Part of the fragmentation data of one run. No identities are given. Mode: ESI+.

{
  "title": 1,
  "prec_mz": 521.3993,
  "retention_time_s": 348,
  "mz": [97.0896, 170.1378, 182.0028, 232.1682, 232.9785, 244.2065, 259.8778, 283.1672, 324.1748, 352.1153, 365.2149, 372.3381, 382.2354, 383.2333, 393.3150, 405.8530, 419.2855, 420.2974, 438.1212, 440.0101, 450.9006, 473.8518, 480.9521, 503.3306, 506.2661, 506.3232, 507.3193, 518.3845],
  "intensity": [15, 13, 12, 12, 17, 15, 21, 16, 13, 14, 13, 14, 100, 17, 15, 19, 16, 13, 13, 22, 16, 13, 18, 13, 12, 59, 18, 13]
}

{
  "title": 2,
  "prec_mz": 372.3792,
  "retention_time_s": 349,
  "mz": [125.1296, 137.1355, 157.1257, 161.1363, 176.2211, 183.1366, 189.1664, 193.1694, 195.1748, 195.2131, 211.1679, 221.1884, 228.1936, 239.2020, 260.8862, 267.2274, 288.9184, 309.3141, 311.1905, 319.3003, 320.3080, 336.3285, 337.3083, 338.3160, 353.3189, 354.3351, 355.3290, 356.3388],
  "intensity": [9, 18, 12, 19, 12, 13, 15, 9, 16, 10, 10, 29, 16, 10, 10, 10, 9, 21, 9, 36, 20, 33, 36, 13, 9, 100, 38, 13]
}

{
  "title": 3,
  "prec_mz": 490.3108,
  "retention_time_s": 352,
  "mz": [128.9558, 146.0956, 183.1134, 185.0358, 205.1559, 265.1269, 288.9211, 299.0768, 310.9098, 349.8228, 351.9102, 354.8918, 363.2138, 365.1408, 406.2944, 420.1862, 420.2215, 428.2188, 438.1965, 442.2023, 443.1509, 454.2370, 464.2757, 468.1514, 469.3751, 486.8622, 488.2513, 488.3576],
  "intensity": [22, 25, 16, 17, 16, 16, 29, 19, 17, 16, 16, 17, 16, 27, 22, 17, 16, 17, 19, 17, 26, 19, 17, 22, 16, 16, 100, 17]
}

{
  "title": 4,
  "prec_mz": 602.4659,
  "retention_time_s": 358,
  "mz": [196.0612, 216.0991, 220.9461, 234.0798, 243.0887, 280.8952, 302.8920, 313.2066, 365.3449, 381.0404, 407.2742, 408.2547, 419.2867, 431.3286, 431.3919, 431.8218, 432.3203, 449.1748, 454.1950, 466.9041, 475.3127, 483.7108, 486.1034, 528.8155, 541.1415, 552.5425, 581.5027, 600.3506],
  "intensity": [27, 30, 41, 30, 31, 28, 24, 27, 29, 28, 33, 26, 100, 80, 24, 27, 38, 27, 29, 31, 26, 29, 26, 24, 26, 39, 28, 27]
}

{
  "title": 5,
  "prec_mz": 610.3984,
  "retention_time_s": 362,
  "mz": [116.0726, 139.1159, 156.0802, 157.0829, 179.1026, 184.0736, 216.0972, 229.1073, 238.0859, 239.0913, 244.1323, 258.1514, 259.1442, 272.1954, 293.1473, 311.1575, 312.1694, 322.1767, 340.1880, 341.1887, 355.2231, 394.1964, 412.2101, 496.2472, 509.2643, 510.2666, 592.3599, 608.3315],
  "intensity": [6, 5, 10, 7, 6, 5, 9, 7, 12, 5, 5, 13, 6, 6, 15, 10, 5, 24, 22, 11, 12, 6, 5, 7, 9, 14, 5, 100]
}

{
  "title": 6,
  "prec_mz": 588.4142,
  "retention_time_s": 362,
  "mz": [134.0944, 137.1288, 139.1096, 140.0700, 169.1351, 170.0914, 180.1024, 182.1161, 183.1189, 209.0999, 216.0989, 272.2046, 274.2051, 300.1967, 318.2124, 327.0698, 333.2420, 371.2537, 374.8236, 407.2512, 408.2553, 474.2731, 487.0165, 499.2992, 500.3155, 526.2880, 529.2779, 535.8127],
  "intensity": [7, 5, 7, 20, 6, 5, 6, 100, 11, 7, 11, 11, 5, 9, 6, 6, 6, 15, 5, 50, 26, 6, 6, 7, 6, 5, 5, 7]
}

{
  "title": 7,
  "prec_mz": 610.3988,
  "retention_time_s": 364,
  "mz": [154.1242, 156.0767, 179.1017, 202.0839, 204.0953, 208.0911, 216.1004, 238.0884, 258.1474, 266.0689, 271.1648, 293.1458, 293.8076, 311.1586, 312.1623, 322.1790, 323.1832, 340.1892, 341.1923, 342.1960, 355.2227, 412.2123, 449.2591, 509.2595, 510.2686, 538.3286, 608.3317, 608.3980],
  "intensity": [4, 24, 17, 13, 5, 5, 5, 7, 20, 4, 5, 34, 4, 8, 6, 21, 4, 37, 12, 4, 5, 4, 7, 4, 5, 5, 100, 7]
}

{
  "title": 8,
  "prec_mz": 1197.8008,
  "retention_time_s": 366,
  "mz": [226.9499, 384.1936, 393.2133, 453.1272, 535.9695, 610.3417, 610.4357, 611.3494, 611.5080, 612.3369, 616.8639, 694.1254, 854.4204, 860.2880, 964.8398, 987.0959, 1103.6499, 1106.4150, 1151.5549],
  "intensity": [10, 9, 8, 9, 8, 100, 8, 64, 9, 34, 8, 8, 9, 8, 10, 8, 8, 8, 5]
}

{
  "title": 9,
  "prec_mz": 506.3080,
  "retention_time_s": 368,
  "mz": [128.1526, 133.0832, 164.1056, 173.0943, 177.1153, 192.9666, 276.1294, 278.2064, 279.0604, 305.1820, 427.1367, 427.2642, 449.7990, 465.2284, 470.1086, 470.2883, 471.0583, 471.3014, 472.3851, 482.7351, 484.4111, 501.1708, 504.2466, 504.4237],
  "intensity": [62, 60, 50, 37, 59, 37, 49, 47, 48, 56, 46, 39, 38, 41, 48, 100, 40, 47, 39, 57, 40, 48, 38, 53]
}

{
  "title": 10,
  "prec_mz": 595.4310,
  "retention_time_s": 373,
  "mz": [120.0835, 173.0762, 214.9882, 220.1690, 226.9498, 244.1232, 261.0411, 266.1750, 272.1562, 288.0106, 301.1419, 317.1133, 318.1176, 319.1111, 319.2273, 320.2286, 321.2408, 356.1344, 399.1866, 405.1969, 414.9448, 424.9070, 499.3021, 500.3075, 509.2717, 510.2693, 549.7959, 593.2760],
  "intensity": [14, 11, 13, 12, 13, 10, 11, 12, 14, 10, 20, 100, 33, 10, 27, 14, 13, 13, 14, 12, 12, 15, 11, 11, 12, 10, 11, 11]
}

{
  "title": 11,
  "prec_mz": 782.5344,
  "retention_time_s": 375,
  "mz": [211.1451, 226.9435, 228.1639, 242.9306, 266.1165, 288.1538, 301.1830, 302.1459, 319.2393, 375.2485, 401.2424, 404.2117, 419.1752, 422.2324, 462.7469, 504.2733, 536.8452, 603.3315, 644.3675, 644.4128, 660.3626, 661.3666, 669.3898, 679.4340, 680.4425, 705.4540, 733.6052, 779.4747],
  "intensity": [28, 26, 31, 32, 26, 60, 30, 27, 31, 45, 28, 100, 28, 29, 28, 26, 30, 27, 27, 27, 37, 27, 42, 52, 39, 31, 29, 27]
}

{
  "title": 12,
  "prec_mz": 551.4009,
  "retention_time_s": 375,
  "mz": [115.9569, 136.9797, 199.0963, 201.1651, 206.1294, 269.9577, 271.1524, 275.1649, 304.8660, 330.0024, 341.2269, 349.1500, 354.9861, 356.9159, 399.1985, 425.2095, 439.2267, 445.1647, 465.2428, 465.2761, 466.2473, 479.2719, 485.8799, 495.2105, 509.9815, 529.2231, 548.2104],
  "intensity": [51, 68, 48, 59, 53, 56, 58, 56, 61, 48, 49, 58, 54, 53, 51, 39, 54, 47, 100, 61, 75, 49, 54, 51, 56, 56, 58]
}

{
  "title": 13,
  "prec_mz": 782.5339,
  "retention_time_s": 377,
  "mz": [167.1072, 222.0926, 226.9425, 257.9637, 288.1670, 347.1902, 351.1573, 404.2128, 405.2177, 407.1381, 422.2292, 445.8749, 504.2692, 600.2961, 612.3580, 613.4094, 644.3624, 645.3702, 651.3019, 660.3598, 669.3827, 679.4450, 715.8468, 725.4551, 726.4557, 740.9327, 765.3381, 766.7371],
  "intensity": [30, 24, 21, 22, 35, 24, 25, 100, 31, 22, 33, 24, 32, 28, 25, 24, 48, 23, 22, 44, 29, 28, 21, 33, 28, 22, 21, 23]
}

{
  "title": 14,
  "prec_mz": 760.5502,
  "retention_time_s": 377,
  "mz": [167.1226, 194.1191, 211.1500, 212.1330, 220.1679, 221.1653, 223.1466, 228.1557, 229.1552, 239.1799, 270.9822, 279.2104, 297.2154, 302.9963, 325.2100, 326.2094, 333.2278, 348.1618, 367.2039, 396.1906, 438.2970, 507.2621, 511.8080, 513.3399, 543.1624, 613.3404, 674.8316, 757.4783],
  "intensity": [31, 58, 29, 36, 69, 34, 29, 43, 29, 39, 36, 39, 38, 28, 50, 34, 35, 32, 34, 29, 100, 28, 35, 42, 28, 30, 28, 46]
}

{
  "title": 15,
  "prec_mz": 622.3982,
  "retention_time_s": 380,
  "mz": [96.9956, 132.9890, 134.0949, 207.1187, 240.1405, 244.1399, 248.1250, 254.2910, 257.1104, 282.8928, 285.1196, 285.1768, 287.2202, 290.1726, 301.1417, 355.1620, 358.2285, 358.9218, 419.3293, 441.2092, 452.5207, 474.7795, 482.2232, 487.7670, 505.2817, 546.2030, 551.2562, 578.9853],
  "intensity": [28, 19, 23, 20, 20, 28, 22, 22, 21, 19, 19, 20, 23, 31, 23, 100, 20, 22, 20, 21, 21, 25, 40, 23, 24, 23, 21, 20]
}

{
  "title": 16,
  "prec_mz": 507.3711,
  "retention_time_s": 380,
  "mz": [140.0828, 142.0612, 155.0688, 171.0684, 183.0945, 199.0931, 215.0869, 243.1158, 287.1461, 313.1735, 322.2216, 325.2046, 338.1600, 354.8804, 381.1941, 421.2260, 422.2252, 437.1639, 437.2294, 441.2468, 447.3415, 449.2164, 471.2651, 504.2936, 505.3565, 505.4204],
  "intensity": [65, 62, 90, 60, 68, 63, 63, 67, 83, 62, 73, 62, 56, 75, 89, 100, 71, 76, 65, 73, 87, 79, 56, 59, 79, 57]
}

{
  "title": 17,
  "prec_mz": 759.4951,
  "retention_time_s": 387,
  "mz": [170.1301, 189.1212, 226.9508, 228.1802, 274.1346, 283.2010, 293.2174, 311.1953, 325.2257, 341.2300, 369.2168, 375.2500, 375.3357, 468.2117, 482.3369, 490.8750, 493.1836, 508.2430, 545.2920, 632.3282, 633.3347, 634.3982, 648.3480, 676.3404, 680.3157, 692.4842, 757.4293, 757.4785],
  "intensity": [23, 19, 18, 19, 23, 22, 18, 19, 18, 27, 17, 51, 20, 19, 19, 19, 23, 17, 19, 100, 79, 20, 21, 23, 25, 23, 21, 17]
}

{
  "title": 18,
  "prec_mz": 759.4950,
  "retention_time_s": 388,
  "mz": [205.0847, 235.1800, 268.0933, 270.1142, 271.1258, 274.1427, 294.9377, 329.1565, 353.1657, 368.1227, 369.2089, 370.2287, 375.2548, 379.2591, 399.1740, 496.9117, 536.2728, 583.2838, 620.2878, 632.3270, 633.3333, 634.3273, 645.3594, 677.1066, 716.3990, 728.1327, 740.8876, 743.6799],
  "intensity": [9, 12, 12, 9, 9, 17, 10, 13, 10, 10, 21, 13, 11, 10, 10, 11, 10, 10, 10, 100, 33, 14, 15, 10, 10, 12, 15, 11]
}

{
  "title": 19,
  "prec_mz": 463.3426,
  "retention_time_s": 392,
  "mz": [120.0989, 292.9761, 356.2158, 359.1037, 363.2032, 375.8919, 376.8995, 383.1686, 389.2302, 392.1959, 393.1988, 408.1992, 424.2185, 425.2245, 428.1696, 429.1796, 430.1679, 434.9168, 441.9504, 442.1721, 443.1888, 444.1832, 445.3453, 453.7376, 460.1985, 460.2593, 460.7819, 461.2597],
  "intensity": [29, 34, 49, 29, 36, 37, 34, 32, 36, 43, 61, 34, 40, 38, 91, 42, 42, 29, 29, 31, 70, 58, 30, 34, 33, 100, 39, 67]
}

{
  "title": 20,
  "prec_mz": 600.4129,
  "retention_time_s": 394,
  "mz": [132.0779, 134.0929, 139.1190, 157.0902, 157.1201, 170.0992, 172.1192, 175.1136, 206.1167, 211.1276, 216.1014, 216.1362, 217.1049, 261.1405, 272.1855, 289.2274, 332.2304, 385.2690, 386.2707, 387.2860, 388.1939, 390.2277, 391.2288, 392.2361, 399.1226, 480.9835, 597.3782, 598.3878],
  "intensity": [9, 5, 5, 5, 7, 6, 5, 6, 5, 4, 83, 10, 14, 5, 5, 6, 5, 100, 24, 13, 6, 42, 18, 4, 5, 5, 7, 8]
}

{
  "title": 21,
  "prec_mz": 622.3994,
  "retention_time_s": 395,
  "mz": [139.1107, 211.1339, 216.0995, 238.0827, 239.0836, 251.1286, 252.1368, 256.0937, 270.3186, 271.1652, 282.1270, 353.1469, 353.1947, 392.1808, 412.0145, 412.2099, 413.2097, 438.2363, 440.2611, 443.1260, 466.2286, 467.2332, 491.2619, 508.2735, 509.2612, 510.2617, 511.2663, 578.3459],
  "intensity": [11, 5, 15, 50, 7, 28, 11, 6, 5, 5, 5, 16, 8, 10, 5, 22, 11, 9, 5, 6, 23, 6, 9, 9, 100, 15, 8, 6]
}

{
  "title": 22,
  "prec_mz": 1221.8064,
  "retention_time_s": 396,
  "mz": [238.0789, 301.1833, 569.8903, 591.1152, 613.8568, 622.3435, 622.5884, 623.3516, 624.3505, 747.8048, 805.4427, 869.4575, 905.0090, 916.4734, 932.7082, 966.5764, 1132.7479, 1147.5104, 1161.3916, 1199.3906],
  "intensity": [7, 6, 7, 6, 7, 100, 8, 49, 16, 11, 7, 9, 7, 6, 9, 7, 6, 6, 7, 9]
}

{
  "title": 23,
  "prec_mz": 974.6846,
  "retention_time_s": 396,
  "mz": [135.0070, 184.1139, 224.9274, 226.9435, 244.9724, 339.1930, 375.2664, 390.8723, 505.1658, 509.2588, 539.3141, 549.1980, 554.3211, 620.8879, 622.3459, 623.3480, 624.3544, 625.3555, 703.1241, 735.4704, 882.7812, 897.9108, 901.4205, 915.5038],
  "intensity": [9, 8, 9, 7, 9, 7, 8, 7, 7, 8, 10, 8, 8, 8, 100, 57, 10, 5, 8, 7, 7, 10, 7, 8]
}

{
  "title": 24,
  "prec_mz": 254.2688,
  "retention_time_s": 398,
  "mz": [97.0645, 100.0753, 109.0987, 111.0811, 114.0895, 123.1172, 125.0974, 134.1046, 135.1180, 137.1338, 139.1111, 139.1449, 142.1242, 143.1284, 149.1278, 153.1639, 163.1502, 164.1542, 177.0070, 177.1688, 212.2025, 212.2396, 213.9186, 218.1275, 219.2113, 237.2209, 238.2269, 252.1256],
  "intensity": [14, 19, 19, 13, 59, 22, 12, 12, 21, 15, 13, 12, 13, 14, 23, 13, 77, 13, 13, 14, 14, 15, 34, 15, 100, 88, 14, 13]
}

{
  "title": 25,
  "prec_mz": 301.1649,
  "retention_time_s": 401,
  "mz": [98.0984, 113.0651, 121.8830, 129.9840, 173.1364, 177.1181, 181.1559, 220.9343, 227.1326, 229.1254, 234.9057, 239.2598, 244.9072, 245.1253, 255.2031, 257.1492, 258.2481, 258.2833, 258.9169, 259.0834, 277.7192, 280.8653, 281.1689, 299.1461, 299.1699, 299.1928, 299.2184, 299.3251],
  "intensity": [66, 70, 49, 59, 75, 51, 57, 58, 51, 55, 67, 54, 58, 53, 60, 60, 49, 50, 51, 60, 62, 59, 53, 55, 57, 100, 63, 67]
}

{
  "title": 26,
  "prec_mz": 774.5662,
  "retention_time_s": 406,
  "mz": [121.1001, 194.1167, 212.1278, 226.9526, 228.1603, 229.1635, 229.1889, 234.1856, 235.1870, 252.1881, 252.9607, 297.2197, 298.2185, 325.2097, 342.2720, 382.2422, 383.2388, 404.9608, 410.2998, 438.2968, 439.2921, 478.8307, 510.8676, 523.3891, 565.1697, 746.5020, 771.4796, 772.4884],
  "intensity": [22, 20, 36, 34, 93, 21, 20, 100, 25, 20, 19, 48, 52, 64, 22, 22, 29, 19, 20, 26, 30, 19, 21, 20, 23, 32, 51, 48]
}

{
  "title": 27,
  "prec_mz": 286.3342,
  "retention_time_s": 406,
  "mz": [134.1208, 137.0986, 144.1015, 155.1163, 173.1706, 195.0041, 214.0963, 214.2128, 230.1539, 239.1861, 247.2425, 269.1836, 277.1129, 284.3282],
  "intensity": [47, 70, 80, 61, 68, 47, 58, 47, 46, 62, 58, 48, 71, 100]
}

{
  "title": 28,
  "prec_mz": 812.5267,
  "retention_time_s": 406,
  "mz": [107.9713, 196.1089, 317.6676, 408.8022, 413.1876, 417.2141, 420.1930, 431.2271, 438.8602, 502.2147, 520.2433, 521.2606, 524.8150, 634.3272, 656.9514, 690.3403, 699.3877, 723.7593, 768.9098, 769.2851, 784.4995],
  "intensity": [56, 35, 25, 58, 56, 38, 100, 35, 44, 36, 49, 27, 37, 40, 42, 31, 45, 35, 36, 41, 41]
}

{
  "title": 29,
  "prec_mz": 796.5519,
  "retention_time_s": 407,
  "mz": [302.1734, 404.2148, 405.2173, 422.2242, 617.3525, 658.3762, 674.3707, 675.3793, 683.3969, 693.4520, 694.4592, 739.4609],
  "intensity": [37, 100, 23, 29, 28, 33, 46, 27, 26, 41, 28, 32]
}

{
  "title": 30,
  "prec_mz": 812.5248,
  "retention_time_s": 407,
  "mz": [159.0467, 172.0670, 197.1271, 279.2135, 287.2038, 383.8892, 392.1602, 406.7322, 421.2351, 422.1832, 431.9211, 436.8192, 520.2382, 566.8970, 617.2244, 634.8351, 678.8898, 699.3654, 703.7792, 757.6656, 764.7153, 784.4483, 786.9752, 801.1005, 802.9885, 805.0480, 809.9905, 810.5497],
  "intensity": [68, 59, 62, 75, 66, 74, 66, 65, 57, 66, 68, 65, 59, 57, 59, 59, 65, 59, 71, 57, 69, 81, 68, 56, 69, 100, 75, 63]
}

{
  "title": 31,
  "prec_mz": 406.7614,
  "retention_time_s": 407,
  "mz": [94.0723, 97.0624, 105.0651, 123.0568, 166.1227, 175.0925, 187.1453, 235.1869, 249.0913, 258.1457, 267.1011, 285.1016, 306.1006, 317.1555, 324.1181, 326.1527, 335.1626, 336.7056, 349.1817, 353.1750, 355.2147, 376.1831, 378.1365, 378.2080, 382.2387, 387.0774, 399.7461, 405.2364],
  "intensity": [39, 41, 38, 43, 71, 40, 47, 43, 64, 42, 60, 44, 38, 47, 42, 41, 65, 45, 60, 82, 53, 37, 37, 47, 40, 39, 100, 66]
}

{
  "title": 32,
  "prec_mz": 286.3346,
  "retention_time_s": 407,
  "mz": [97.0624, 136.0449, 156.1016, 181.1558, 213.0607, 216.9269, 226.2367, 242.1371, 264.1463, 267.9863, 268.0547, 268.2982, 280.3419, 283.8748, 284.0995, 284.1613, 284.2303, 284.2892, 284.3244],
  "intensity": [68, 80, 57, 62, 55, 51, 51, 47, 78, 81, 47, 81, 61, 49, 51, 69, 59, 59, 100]
}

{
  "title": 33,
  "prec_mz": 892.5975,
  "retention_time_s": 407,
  "mz": [226.9509, 231.1298, 265.1661, 389.0610, 414.8472, 468.9876, 496.4244, 525.2612, 533.2775, 567.8546, 573.0733, 581.2623, 582.2833, 583.2780, 648.4095, 666.3486, 686.1735, 696.3389, 697.3377, 698.3638, 703.3199, 774.5255, 775.4265, 796.4843, 798.4926, 851.1599, 889.4210, 890.5029],
  "intensity": [45, 28, 38, 26, 24, 28, 32, 31, 26, 26, 24, 100, 34, 27, 25, 27, 29, 83, 62, 26, 34, 38, 26, 25, 29, 26, 25, 73]
}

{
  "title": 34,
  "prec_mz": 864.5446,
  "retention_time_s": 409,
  "mz": [100.1109, 170.0603, 175.1163, 183.9818, 193.1547, 194.1212, 264.1173, 308.2003, 347.1439, 347.2191, 407.7403, 460.1649, 518.2477, 559.2946, 570.3223, 571.3265, 608.3773, 650.7581, 723.0735, 795.9835, 796.4805, 797.4870, 798.4924, 798.5427, 799.4988, 818.4611, 819.4638, 861.5455],
  "intensity": [7, 8, 8, 8, 8, 9, 7, 8, 12, 8, 7, 7, 7, 10, 8, 7, 7, 7, 8, 8, 100, 53, 21, 7, 10, 18, 13, 9]
}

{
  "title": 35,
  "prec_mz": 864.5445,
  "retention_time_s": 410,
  "mz": [156.1038, 192.1467, 226.9538, 246.1141, 264.1207, 280.1456, 319.1968, 390.3264, 404.2066, 406.7166, 535.3204, 568.2441, 569.3347, 608.3875, 680.7689, 721.4695, 722.4291, 775.4902, 796.4818, 797.4855, 797.5883, 797.7760, 798.4824, 799.4835, 818.4772, 819.4706, 820.4899, 861.4855],
  "intensity": [7, 7, 7, 11, 6, 7, 6, 6, 7, 8, 8, 6, 10, 8, 8, 6, 9, 8, 100, 70, 10, 7, 15, 7, 19, 11, 9, 12]
}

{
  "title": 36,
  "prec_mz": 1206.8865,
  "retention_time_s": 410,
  "mz": [265.9674, 294.2822, 297.1430, 405.9665, 425.2558, 429.3323, 430.3900, 433.2938, 434.3029, 459.2436, 710.7286, 714.4046, 763.5663, 796.4821, 796.7421, 797.4819, 798.4847, 799.4857, 802.1888, 803.8580, 843.6646, 929.2914, 980.3743, 1019.1958],
  "intensity": [7, 6, 5, 5, 5, 5, 4, 5, 7, 6, 6, 5, 5, 100, 5, 39, 12, 7, 6, 5, 6, 5, 5, 5]
}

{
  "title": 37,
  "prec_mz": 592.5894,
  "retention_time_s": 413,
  "mz": [127.1452, 147.0471, 163.1457, 197.1990, 198.1825, 221.9762, 239.0592, 240.9181, 251.1275, 253.0928, 258.0493, 301.1588, 302.2130, 309.2056, 335.1913, 340.8843, 375.1465, 377.3489, 378.3423, 394.3774, 395.3658, 397.4063, 508.3459, 545.1801, 553.1451, 553.2575, 574.5147, 590.4469],
  "intensity": [17, 20, 13, 31, 25, 12, 12, 12, 14, 13, 16, 16, 13, 100, 13, 13, 13, 34, 13, 42, 23, 14, 16, 13, 14, 13, 18, 13]
}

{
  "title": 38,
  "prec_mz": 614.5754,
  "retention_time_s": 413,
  "mz": [139.0742, 203.1427, 205.1415, 210.1136, 234.9235, 245.1341, 266.1451, 267.1753, 331.2246, 339.2366, 379.2045, 500.8806, 584.9426, 599.4316, 600.4243, 611.3905],
  "intensity": [64, 60, 56, 65, 51, 72, 68, 53, 100, 56, 67, 79, 53, 58, 69, 43]
}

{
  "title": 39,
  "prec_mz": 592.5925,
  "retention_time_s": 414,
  "mz": [138.1254, 180.1774, 197.2015, 198.1848, 199.1901, 226.9464, 267.1787, 287.1968, 309.2060, 315.1912, 349.2053, 350.2361, 377.3495, 378.3388, 394.3762, 395.3839, 430.9245, 449.7060, 506.6651, 514.1416, 535.1443, 535.4298, 535.7706, 539.3741, 573.4036, 574.5291, 574.5733, 574.9274],
  "intensity": [21, 20, 63, 100, 17, 39, 19, 20, 61, 18, 19, 18, 32, 40, 60, 56, 19, 21, 19, 18, 21, 21, 21, 22, 21, 68, 19, 19]
}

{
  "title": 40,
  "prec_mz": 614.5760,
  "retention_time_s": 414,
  "mz": [158.9612, 163.1509, 169.0650, 170.1925, 237.1985, 328.9182, 346.2255, 370.1721, 403.2517, 418.7021, 431.8255, 466.2975, 479.2956, 480.1150, 482.1316, 489.1923, 491.8190, 606.3705, 611.3214, 611.4037, 612.3107, 612.3903, 612.4621],
  "intensity": [59, 53, 60, 68, 57, 71, 57, 53, 79, 62, 53, 59, 63, 57, 59, 56, 87, 96, 100, 81, 65, 49, 57]
}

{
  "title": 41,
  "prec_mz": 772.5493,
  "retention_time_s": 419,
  "mz": [132.9845, 136.0031, 216.8858, 250.7622, 270.9786, 287.1262, 309.2770, 317.0844, 320.9016, 349.1869, 362.9198, 382.2299, 404.2245, 406.2145, 475.2181, 486.8099, 498.0262, 520.6057, 535.3289, 560.5373, 566.9253, 670.4512, 674.3654, 682.7944, 707.2570, 722.4791, 769.4198, 769.4802],
  "intensity": [61, 54, 62, 71, 58, 59, 66, 55, 64, 64, 100, 61, 89, 58, 61, 62, 58, 93, 83, 55, 58, 71, 85, 68, 61, 57, 55, 67]
}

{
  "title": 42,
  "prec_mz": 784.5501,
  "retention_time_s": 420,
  "mz": [181.1262, 217.1055, 243.9425, 269.0883, 271.9818, 275.1316, 276.8739, 301.1799, 304.8969, 381.0790, 394.1762, 402.0419, 404.2085, 470.2940, 474.2750, 479.8274, 483.3079, 486.3137, 583.8994, 584.9241, 594.9776, 595.3369, 689.3042, 689.8111, 699.2984, 741.2130, 764.4561, 782.4730],
  "intensity": [59, 43, 50, 44, 52, 45, 39, 49, 46, 41, 45, 39, 39, 41, 49, 43, 40, 43, 53, 45, 45, 68, 40, 45, 49, 60, 50, 100]
}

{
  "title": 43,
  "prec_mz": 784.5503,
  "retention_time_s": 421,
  "mz": [158.0266, 158.9610, 189.0963, 226.9477, 249.1226, 255.2342, 301.1811, 307.1662, 308.0352, 309.1924, 399.2053, 404.2247, 514.8903, 646.8077, 660.3436, 671.3890, 674.7879, 679.8063, 690.3589, 695.6815, 709.4323, 716.3289, 718.9357, 746.2643, 755.7698, 773.1784, 781.5430, 782.3243],
  "intensity": [59, 100, 67, 57, 65, 61, 51, 80, 54, 60, 55, 65, 57, 52, 56, 63, 54, 52, 66, 52, 59, 63, 56, 63, 57, 52, 87, 52]
}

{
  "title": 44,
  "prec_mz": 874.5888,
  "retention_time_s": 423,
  "mz": [134.0693, 142.0322, 158.9631, 200.9527, 226.9495, 298.1815, 347.1653, 348.2302, 450.0714, 451.3219, 483.3496, 526.2441, 578.3329, 622.8802, 632.3463, 650.3513, 691.3561, 695.9263, 759.4462, 760.4530, 761.4518, 762.4532, 765.3664, 789.2281, 807.0779, 808.7579, 845.8516, 855.9927],
  "intensity": [25, 25, 21, 27, 27, 24, 22, 27, 22, 23, 22, 22, 59, 23, 27, 38, 25, 24, 100, 75, 49, 29, 23, 23, 22, 27, 22, 22]
}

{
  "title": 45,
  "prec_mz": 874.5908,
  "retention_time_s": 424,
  "mz": [107.9643, 170.0618, 226.9472, 322.2630, 546.8239, 548.2907, 549.3583, 553.2551, 563.9503, 565.3121, 578.3424, 579.3297, 610.3688, 632.3446, 650.3573, 714.2186, 714.8782, 738.3944, 759.4443, 759.5584, 760.4512, 761.4584, 763.6763, 780.5468, 792.2603, 792.9942, 801.1744, 872.8948],
  "intensity": [15, 15, 15, 16, 17, 15, 18, 18, 19, 17, 23, 24, 17, 17, 25, 16, 16, 18, 100, 16, 68, 43, 18, 15, 17, 18, 16, 16]
}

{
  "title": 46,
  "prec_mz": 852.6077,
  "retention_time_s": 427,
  "mz": [116.0717, 128.1057, 154.0732, 156.1012, 157.1066, 182.0623, 182.1171, 183.1176, 193.0841, 213.1603, 226.9490, 243.1708, 246.1078, 298.1808, 348.2319, 463.3075, 525.3150, 526.3220, 527.3116, 566.3717, 610.3667, 611.3682, 612.3712, 613.3665, 725.4440, 738.4748, 767.4780, 784.4745],
  "intensity": [15, 60, 15, 100, 15, 24, 50, 18, 15, 25, 30, 41, 19, 19, 36, 19, 56, 20, 19, 17, 97, 51, 20, 15, 20, 29, 18, 22]
}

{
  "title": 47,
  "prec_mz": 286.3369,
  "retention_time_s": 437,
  "mz": [112.1200, 122.1016, 162.0966, 166.9974, 217.1007, 220.9280, 229.1020, 235.2115, 236.0638, 243.2353, 263.1259, 268.3029, 284.2869, 284.3366],
  "intensity": [38, 34, 36, 33, 30, 38, 49, 38, 31, 34, 44, 36, 100, 72]
}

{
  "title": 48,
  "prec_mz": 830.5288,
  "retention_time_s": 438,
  "mz": [158.9663, 192.0343, 195.1242, 226.9474, 288.9303, 368.0050, 373.2036, 391.3214, 449.0482, 491.8015, 539.2493, 593.3328, 607.3212, 620.3172, 639.2589, 641.8023, 684.0833, 687.3941, 733.3795, 734.3945, 735.4045, 737.6998, 763.5288, 769.6133, 815.3492, 830.5314],
  "intensity": [76, 58, 79, 59, 67, 61, 97, 59, 82, 100, 64, 67, 53, 55, 62, 59, 58, 41, 38, 58, 53, 55, 45, 61, 53, 56]
}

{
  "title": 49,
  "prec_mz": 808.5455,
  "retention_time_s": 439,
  "mz": [194.0631, 217.1163, 234.1049, 305.1930, 307.2445, 315.2096, 318.1855, 318.2447, 319.1913, 321.1909, 355.2411, 355.2801, 420.9369, 467.2727, 468.2718, 468.3497, 495.2652, 496.2747, 497.2683, 538.3345, 580.3161, 581.3186, 582.0874, 583.9613, 611.3294, 652.7937, 740.9461, 806.4692],
  "intensity": [50, 26, 26, 26, 26, 26, 42, 25, 27, 27, 25, 26, 26, 79, 34, 27, 46, 66, 38, 26, 100, 37, 28, 32, 35, 32, 34, 38]
}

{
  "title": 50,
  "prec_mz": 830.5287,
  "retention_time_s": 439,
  "mz": [158.9653, 165.1100, 177.1110, 226.9504, 239.0573, 265.9611, 293.1910, 368.7229, 387.2928, 413.2031, 417.2338, 430.9042, 445.2903, 457.2237, 474.2466, 494.8644, 507.2700, 565.2579, 606.2916, 607.3406, 688.3839, 696.8471, 716.4033, 733.3928, 735.3935, 761.2776, 777.7998, 810.2996],
  "intensity": [64, 63, 51, 61, 56, 60, 57, 73, 56, 51, 59, 63, 71, 57, 51, 61, 60, 53, 57, 51, 96, 51, 50, 100, 54, 79, 67, 53]
}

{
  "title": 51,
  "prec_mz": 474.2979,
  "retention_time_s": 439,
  "mz": [310.9215, 314.1153, 332.9445, 368.2607, 369.1376, 402.2938, 403.2161, 406.1705, 410.8482, 429.8886, 438.2733, 439.2792, 440.2765, 441.2680, 449.1493, 459.2840, 460.4334, 461.2536, 472.0607],
  "intensity": [7, 10, 8, 8, 7, 23, 7, 10, 8, 7, 100, 24, 27, 14, 7, 7, 7, 8, 6]
}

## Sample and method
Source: Cyanobacteria
Mass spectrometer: maXis
Preparation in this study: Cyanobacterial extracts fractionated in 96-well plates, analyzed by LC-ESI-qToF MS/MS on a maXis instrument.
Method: LC-ESI-qToF MS/MS, maXis
Title: Cyanobacteria
Repository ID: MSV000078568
